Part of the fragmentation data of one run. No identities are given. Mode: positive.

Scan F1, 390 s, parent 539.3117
- [86.0936,5]
- [104.1071,30]
- [132.0985,3]
- [146.9860,3]
- [166.0837,26]
- [201.1637,4]
- [213.1646,4]
- [216.9185,3]
- [217.1658,3]
- [229.1945,5]
- [241.1964,3]
- [245.2255,3]
- [248.0924,3]
- [248.1237,3]
- [269.1830,6]
- [282.1807,3]
- [297.2110,3]
- [321.2622,6]
- [323.2736,3]
- [337.2713,5]
- [339.2638,25]
- [340.2716,9]
- [371.2342,5]
- [395.2357,3]
- [442.3607,3]
- [453.3022,3]
- [483.2452,100]
- [484.2422,4]
- [504.2794,3]
- [504.3427,33]
- [505.3480,12]
- [521.3427,3]
- [522.3644,5]
- [523.3165,3]
- [537.3090,5]
- [539.3127,3]

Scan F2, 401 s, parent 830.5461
- [104.1065,45]
- [146.9839,5]
- [177.0486,3]
- [205.1073,3]
- [231.1102,3]
- [235.1016,3]
- [244.1294,3]
- [259.1027,3]
- [282.2193,3]
- [320.2320,3]
- [337.2513,4]
- [349.0250,3]
- [459.2449,51]
- [460.2100,6]
- [460.2541,12]
- [461.2506,3]
- [485.2755,4]
- [518.2460,7]
- [518.3180,100]
- [519.3181,37]
- [520.3188,9]

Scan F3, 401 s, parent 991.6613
- [104.1065,7]
- [140.0731,1]
- [184.0373,2]
- [184.0697,5]
- [226.0113,1]
- [297.2439,1]
- [427.3026,1]
- [478.3045,4]
- [478.3308,3]
- [479.3169,1]
- [496.2588,4]
- [496.3358,100]
- [497.2342,2]
- [497.3367,23]
- [498.3385,3]
- [499.3465,1]
- [510.3553,2]
- [518.3077,9]
- [599.4209,2]
- [618.2341,7]
- [991.6596,11]

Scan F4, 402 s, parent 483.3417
- [85.0282,6]
- [98.9621,8]
- [108.0886,6]
- [143.0171,6]
- [144.0270,6]
- [149.0956,8]
- [149.1371,10]
- [153.0780,6]
- [177.0549,14]
- [184.0747,18]
- [193.1972,7]
- [201.1664,6]
- [206.8705,6]
- [237.1799,7]
- [264.2310,7]
- [278.1139,6]
- [313.2704,33]
- [314.2781,8]
- [325.2005,6]
- [339.2911,9]
- [427.3686,7]
- [483.3449,100]

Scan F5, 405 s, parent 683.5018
- [86.0989,1]
- [109.1046,2]
- [132.1036,1]
- [137.1270,2]
- [147.0983,2]
- [155.0669,2]
- [157.1056,2]
- [188.0667,2]
- [190.9578,2]
- [214.1353,2]
- [256.2274,2]
- [258.1294,2]
- [274.1099,2]
- [290.1338,2]
- [353.1577,2]
- [353.2012,3]
- [373.1347,2]
- [383.1913,2]
- [385.3105,2]
- [392.2539,2]
- [393.2564,4]
- [413.2805,2]
- [431.1495,1]
- [501.3945,2]
- [571.3056,2]
- [645.4050,2]
- [680.3905,2]
- [681.4089,2]
- [683.5013,100]

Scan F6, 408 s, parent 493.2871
- [86.0951,6]
- [96.0916,2]
- [97.1000,3]
- [98.9844,2]
- [104.1061,27]
- [107.0824,2]
- [109.0970,3]
- [116.0585,2]
- [120.0818,3]
- [123.1163,3]
- [124.9980,15]
- [135.1136,2]
- [151.1502,2]
- [155.0084,8]
- [176.9885,4]
- [181.0245,2]
- [184.0148,2]
- [184.0724,100]
- [187.1120,3]
- [194.9974,4]
- [201.1639,2]
- [207.1388,2]
- [240.0733,3]
- [244.0415,2]
- [251.0267,3]
- [258.1122,3]
- [287.0605,2]
- [310.6904,3]
- [313.2686,9]
- [317.1261,2]
- [443.1509,2]

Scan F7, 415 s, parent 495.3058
- [97.0657,8]
- [98.9849,72]
- [104.1086,10]
- [109.0976,5]
- [125.0046,6]
- [143.1174,7]
- [147.1215,8]
- [149.0993,7]
- [155.0096,92]
- [156.0147,8]
- [163.1500,7]
- [172.1273,7]
- [173.1354,7]
- [175.0362,5]
- [177.1248,8]
- [178.1304,5]
- [184.0728,100]
- [191.1839,6]
- [199.0616,6]
- [211.0344,5]
- [215.1770,6]
- [219.2156,6]
- [223.1489,6]
- [231.0681,5]
- [235.1673,5]
- [384.1350,6]
- [495.2999,11]

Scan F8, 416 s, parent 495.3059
- [80.9755,5]
- [86.0953,3]
- [91.0441,3]
- [95.0834,4]
- [98.9822,54]
- [104.1053,8]
- [109.0992,7]
- [113.0606,2]
- [116.9839,3]
- [118.0901,3]
- [123.1134,3]
- [124.9960,4]
- [129.0912,3]
- [135.0968,3]
- [136.1170,3]
- [136.9985,5]
- [138.0518,3]
- [141.0571,3]
- [148.0748,2]
- [151.1376,4]
- [155.0092,100]
- [156.0105,6]
- [157.0133,6]
- [165.0910,3]
- [173.0189,13]
- [173.9996,3]
- [177.1234,2]
- [184.0734,31]
- [185.0761,5]
- [186.0795,2]
- [196.0999,3]
- [217.0389,3]
- [227.1391,3]
- [229.0434,4]
- [238.1259,3]
- [303.1375,3]

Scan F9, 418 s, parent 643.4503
- [81.0692,4]
- [93.0705,3]
- [109.1014,6]
- [119.0842,4]
- [123.1171,4]
- [151.1120,5]
- [163.1048,4]
- [187.1034,4]
- [191.1074,5]
- [193.0597,4]
- [195.0890,3]
- [225.1472,4]
- [231.1760,3]
- [237.1398,5]
- [249.2620,4]
- [252.1696,4]
- [259.2018,3]
- [275.1389,3]
- [279.2373,5]
- [295.2285,4]
- [306.9828,5]
- [307.2325,4]
- [317.2076,27]
- [318.2084,5]
- [321.2356,7]
- [326.1803,3]
- [343.1889,6]
- [343.2194,16]
- [344.2512,8]
- [345.1991,10]
- [345.2614,5]
- [348.2108,3]
- [349.2321,100]
- [350.2413,15]
- [351.2499,24]
- [480.3751,4]

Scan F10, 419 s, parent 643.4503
- [136.0881,4]
- [142.1346,4]
- [150.0597,5]
- [165.1286,4]
- [199.0058,4]
- [208.1060,4]
- [209.1199,4]
- [221.1374,4]
- [230.1625,4]
- [231.1936,5]
- [234.0359,5]
- [239.1246,4]
- [256.9974,4]
- [294.2395,4]
- [306.9783,4]
- [311.1462,4]
- [311.2646,4]
- [317.2031,22]
- [318.2173,4]
- [319.2187,4]
- [332.2045,5]
- [344.2168,4]
- [344.2572,5]
- [347.2171,4]
- [349.1698,4]
- [349.2329,100]
- [350.2321,18]
- [351.2490,45]
- [377.2067,4]
- [438.2012,4]
- [440.2802,5]
- [447.4038,4]
- [448.2214,4]
- [457.2993,4]
- [486.3672,4]
- [493.0352,4]

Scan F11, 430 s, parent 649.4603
- [109.1006,4]
- [133.1051,5]
- [145.0975,5]
- [168.0683,5]
- [171.1207,5]
- [173.1367,4]
- [177.0921,5]
- [177.1231,6]
- [193.1002,5]
- [203.1333,5]
- [216.1809,6]
- [265.2086,5]
- [277.2372,5]
- [317.2015,6]
- [319.2129,7]
- [335.2164,5]
- [337.2354,15]
- [353.2562,11]
- [409.3053,5]
- [412.3336,4]
- [555.4219,5]
- [647.4588,7]
- [649.4579,100]

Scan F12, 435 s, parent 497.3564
- [86.0971,3]
- [95.0848,6]
- [98.9823,10]
- [104.1055,7]
- [107.0872,4]
- [109.0995,5]
- [123.0529,3]
- [123.1210,5]
- [124.0389,100]
- [125.0411,6]
- [131.0830,3]
- [133.1007,2]
- [147.1170,3]
- [149.0959,3]
- [149.1278,3]
- [155.0103,45]
- [156.0127,3]
- [159.1187,3]
- [163.1475,5]
- [173.0197,2]
- [173.1317,2]
- [175.1193,2]
- [177.0541,2]
- [184.0722,35]
- [185.0753,2]
- [201.1626,3]
- [229.0468,6]
- [341.3057,9]
- [342.2940,3]
- [357.2764,5]
- [451.2653,3]
- [480.3095,4]
- [481.3073,4]
- [494.3566,3]
- [495.3062,19]
- [497.3544,61]

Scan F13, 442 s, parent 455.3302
- [73.9063,3]
- [115.0356,28]
- [158.0170,3]
- [179.1463,6]
- [187.1149,3]
- [201.1683,3]
- [203.1804,3]
- [221.0824,3]
- [233.9714,3]
- [269.0634,3]
- [363.2437,4]
- [363.2801,5]
- [381.3145,4]
- [390.3473,4]
- [437.3425,3]
- [455.3292,100]

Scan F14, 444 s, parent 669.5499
- [110.1052,2]
- [120.0801,2]
- [124.0797,2]
- [135.0796,2]
- [151.0751,1]
- [184.0518,1]
- [184.0719,2]
- [201.1308,2]
- [204.1306,2]
- [245.1654,1]
- [252.1973,3]
- [254.1667,2]
- [313.1274,2]
- [319.2208,8]
- [345.2451,2]
- [346.2054,2]
- [346.2688,100]
- [347.2126,11]
- [347.2755,21]
- [348.2952,2]
- [367.2654,3]
- [371.2399,1]
- [375.2472,4]
- [405.1958,2]
- [523.3121,1]
- [541.3178,1]
- [653.3362,1]
- [653.4020,2]
- [666.4937,1]

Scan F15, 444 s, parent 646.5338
- [293.2025,2]
- [294.2112,1]
- [319.2180,2]
- [323.2537,2]
- [324.2580,1]
- [324.2873,2]
- [344.2280,1]
- [345.2375,6]
- [346.1952,1]
- [346.2701,100]
- [347.2157,17]
- [347.2715,17]
- [348.2227,5]
- [348.2763,3]

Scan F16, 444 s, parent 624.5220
- [206.9678,1]
- [268.9270,1]
- [287.9476,2]
- [292.9241,1]
- [309.9496,1]
- [311.9421,1]
- [323.1911,2]
- [323.2516,100]
- [324.2546,23]
- [325.2503,3]
- [325.2824,1]
- [331.9531,2]
- [333.9454,1]
- [351.9547,1]
- [393.9716,2]
- [415.9624,1]
- [455.9859,3]
- [477.9916,4]
- [540.0003,10]
- [541.0131,1]
- [558.0193,3]
- [622.0239,74]

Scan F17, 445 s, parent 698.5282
- [135.1170,2]
- [159.1148,2]
- [183.1370,2]
- [235.1822,2]
- [265.2460,2]
- [266.1575,2]
- [269.0797,2]
- [271.1420,2]
- [301.1710,2]
- [306.2387,2]
- [331.2303,2]
- [344.2302,2]
- [345.2359,8]
- [346.2679,100]
- [347.2093,9]
- [347.2735,23]
- [348.2847,4]
- [349.2219,2]
- [358.2784,2]
- [362.1486,2]
- [375.1603,2]
- [375.2495,25]
- [376.2492,4]
- [569.4114,2]
- [622.0269,2]
- [678.3984,2]
- [695.4477,2]

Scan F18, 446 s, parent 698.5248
- [145.0326,5]
- [149.0958,5]
- [151.0376,6]
- [152.0809,7]
- [157.0812,5]
- [189.0854,5]
- [212.1308,5]
- [216.0664,5]
- [275.1996,5]
- [279.1197,5]
- [283.2571,9]
- [313.1709,5]
- [323.2397,7]
- [346.2699,100]
- [347.2155,10]
- [347.2681,31]
- [353.2024,6]
- [375.2476,30]
- [376.2311,6]
- [379.1646,8]
- [399.1021,5]
- [472.2353,5]
- [534.3163,5]
- [536.4197,5]
- [554.4228,15]
- [555.4288,6]
- [594.8533,5]
- [695.5044,8]

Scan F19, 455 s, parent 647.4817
- [93.0627,3]
- [137.0487,2]
- [139.0395,2]
- [199.0268,2]
- [199.1460,2]
- [211.1443,2]
- [222.1879,2]
- [235.1480,2]
- [249.2108,2]
- [269.1250,3]
- [277.1503,2]
- [319.2190,3]
- [319.7502,2]
- [321.2379,100]
- [322.2416,22]
- [323.2498,4]
- [346.2070,3]
- [346.2667,5]
- [347.2162,11]
- [348.2295,4]
- [349.2307,36]
- [350.2337,8]
- [495.3010,2]
- [645.3490,4]

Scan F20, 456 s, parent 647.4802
- [85.0656,4]
- [113.0652,3]
- [133.0865,6]
- [145.0671,4]
- [151.1142,4]
- [161.1349,5]
- [241.0970,4]
- [287.1938,4]
- [298.7923,4]
- [301.2220,3]
- [313.2444,3]
- [321.2368,100]
- [322.2437,17]
- [323.2433,4]
- [329.0905,4]
- [346.2104,6]
- [347.2141,11]
- [348.2291,5]
- [349.2357,42]
- [350.2310,4]
- [351.2289,6]
- [351.2560,3]

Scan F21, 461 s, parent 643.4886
- [133.0978,8]
- [151.0629,4]
- [177.1302,5]
- [246.8288,6]
- [314.0905,5]
- [331.2090,10]
- [333.2367,100]
- [334.2422,20]
- [335.2379,6]
- [347.2026,6]
- [354.2609,5]
- [381.3087,4]
- [413.2541,4]
- [470.0659,5]
- [637.4117,5]
- [641.3586,7]
- [641.4285,7]

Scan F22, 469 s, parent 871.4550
- [95.0801,5]
- [120.0750,5]
- [120.9673,5]
- [122.1055,5]
- [135.1154,4]
- [147.0723,5]
- [162.9060,18]
- [163.0770,5]
- [177.0548,4]
- [369.2191,5]
- [377.2652,100]
- [378.2646,22]
- [379.2701,5]
- [497.1534,5]
- [514.3233,6]
- [521.3331,4]
- [528.0346,5]
- [564.0120,5]
- [608.4398,5]

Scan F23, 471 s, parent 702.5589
- [107.0476,1]
- [123.1220,1]
- [184.0738,1]
- [229.1530,2]
- [275.1902,1]
- [279.2256,4]
- [347.2503,3]
- [348.2847,100]
- [349.2253,3]
- [349.2907,22]
- [350.2910,3]
- [377.2617,45]
- [378.2665,9]
- [379.1429,1]
- [379.2681,2]
- [391.3363,1]

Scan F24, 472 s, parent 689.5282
- [331.2232,8]
- [332.2210,7]
- [335.2525,22]
- [336.2584,4]
- [337.2612,1]
- [377.2638,100]
- [378.2655,25]
- [379.1603,1]
- [379.2744,3]

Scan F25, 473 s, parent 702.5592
- [279.2289,1]
- [347.2545,2]
- [348.2842,100]
- [349.2440,2]
- [349.2864,21]
- [350.2910,3]
- [351.2496,2]
- [377.2626,43]
- [378.2659,12]
- [379.2695,3]

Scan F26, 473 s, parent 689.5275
- [331.2225,5]
- [332.2258,6]
- [333.2279,3]
- [335.2538,19]
- [336.2542,6]
- [337.2574,1]
- [337.2890,1]
- [377.2633,100]
- [378.2649,24]
- [379.2694,4]

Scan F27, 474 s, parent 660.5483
- [130.0589,3]
- [136.1198,4]
- [138.0583,4]
- [156.1106,4]
- [213.1674,4]
- [328.2620,5]
- [331.2177,16]
- [332.2198,4]
- [332.2360,5]
- [333.2330,3]
- [335.2496,22]
- [336.2608,6]
- [348.2874,100]
- [349.2464,9]
- [349.2929,18]
- [350.2239,4]
- [350.2934,5]
- [351.2416,3]
- [642.4451,3]
- [657.4412,4]
- [658.3922,4]
- [658.4614,3]

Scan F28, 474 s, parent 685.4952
- [135.1148,5]
- [161.0994,5]
- [165.0876,10]
- [167.0746,6]
- [189.1618,6]
- [205.1353,6]
- [221.1555,8]
- [236.9321,5]
- [239.0439,7]
- [298.9280,6]
- [331.2241,100]
- [332.2281,10]
- [335.2538,23]
- [345.2807,6]
- [348.2867,5]
- [363.2718,10]
- [370.1890,6]
- [377.2268,11]
- [377.2667,67]
- [378.2698,15]
- [493.2786,6]
- [683.5027,6]

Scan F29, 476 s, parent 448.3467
- [79.0520,5]
- [91.0555,7]
- [93.0725,6]
- [109.1019,6]
- [123.0720,4]
- [125.0584,5]
- [131.0860,4]
- [136.0619,6]
- [140.0625,4]
- [141.0540,6]
- [145.0269,5]
- [150.0609,7]
- [151.0735,100]
- [152.0780,18]
- [153.0545,9]
- [153.0849,5]
- [155.0050,5]
- [164.0778,8]
- [167.0694,7]
- [177.0539,6]
- [177.0898,5]
- [182.0912,4]
- [189.0933,4]
- [191.1099,15]
- [205.1241,4]
- [215.1396,7]
- [222.0088,4]
- [249.0495,4]
- [278.2419,4]

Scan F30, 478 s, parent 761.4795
- [110.0751,5]
- [182.0824,5]
- [184.0711,36]
- [225.1830,5]
- [231.1364,7]
- [277.2128,8]
- [293.2024,6]
- [324.1872,6]
- [377.2542,6]
- [429.1844,5]
- [449.2992,8]
- [455.2939,5]
- [484.3435,6]
- [618.4320,7]
- [664.4390,7]
- [745.4786,5]
- [761.4767,100]

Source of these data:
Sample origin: Mus musculus
Acquired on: maXis
Preparation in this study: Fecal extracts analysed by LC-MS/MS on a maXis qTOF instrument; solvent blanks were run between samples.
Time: before antibiotics
Treatment: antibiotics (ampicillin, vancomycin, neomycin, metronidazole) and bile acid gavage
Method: maXis qTOF, LC-MS/MS
Material: feces
Project: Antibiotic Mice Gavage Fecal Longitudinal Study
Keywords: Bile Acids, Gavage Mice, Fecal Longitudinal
